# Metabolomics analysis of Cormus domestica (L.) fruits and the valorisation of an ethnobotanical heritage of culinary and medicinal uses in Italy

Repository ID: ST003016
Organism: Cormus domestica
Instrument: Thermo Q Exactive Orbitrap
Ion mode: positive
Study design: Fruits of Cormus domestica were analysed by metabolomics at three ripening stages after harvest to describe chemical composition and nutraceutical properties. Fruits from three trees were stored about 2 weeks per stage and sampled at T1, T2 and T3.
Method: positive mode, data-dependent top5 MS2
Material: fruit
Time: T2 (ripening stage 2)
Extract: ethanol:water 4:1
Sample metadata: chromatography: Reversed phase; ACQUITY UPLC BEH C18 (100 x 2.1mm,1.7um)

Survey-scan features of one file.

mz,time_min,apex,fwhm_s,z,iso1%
182.0234,13.37,1.2e6,13,-,-
175.9883,13.38,1.6e6,25,-,-
149.9972,13.38,1.2e6,17,-,-
262.9848,13.38,8.9e5,22,-,-
201.0757,13.38,8.4e5,20,-,-
115.0388,13.41,2.6e6,10,-,-
168.0078,13.41,7.7e5,22,-,-
252.9736,13.42,1.1e6,63,-,-
119.9867,13.42,1.0e6,17,-,-
191.9718,13.43,1.5e6,40,-,-
174.0286,13.43,1.4e6,32,-,-
172.0324,13.45,1.6e6,32,-,-
161.9811,13.45,1.5e6,38,-,-
171.0333,13.47,1.8e6,28,-,-
115.0388,13.49,3.1e6,5,-,-
104.9633,13.50,6.5e6,43,-,-
145.9897,13.50,1.8e6,31,-,-
184.9888,13.54,7.9e5,42,-,-
178.9635,13.57,7.6e5,45,-,-
269.2474,13.65,7.7e5,61,-,-
297.2788,13.65,7.1e5,53,-,-
143.0338,13.72,2.8e6,83,-,-
115.0389,13.73,3.1e6,18,-,-
219.0264,13.77,4.2e6,6,-,-
221.0420,13.77,7.9e5,7,-,-
200.0440,13.77,6.5e5,5,-,-
365.1053,13.80,1.3e6,7,-,-
288.9894,13.80,1.2e6,7,-,-
383.1158,13.80,8.9e5,6,-,-
279.9876,13.80,7.9e5,19,-,-
271.2631,14.03,1.4e6,54,-,-
299.2944,14.03,1.0e6,54,1,23
139.0388,14.03,6.7e5,19,-,-
148.9757,14.10,8.4e5,57,-,-
125.9861,14.24,1.3e6,22,-,-
125.9861,14.38,1.3e6,7,-,-
125.9861,14.46,1.5e6,6,-,-
116.9858,14.50,3.8e6,18,-,-
148.9757,14.52,7.5e5,20,-,-
125.9861,14.67,1.7e6,11,-,-
143.0338,14.68,2.3e6,18,-,-
116.9858,14.69,4.0e6,6,-,-
125.9862,14.90,1.8e6,12,-,-
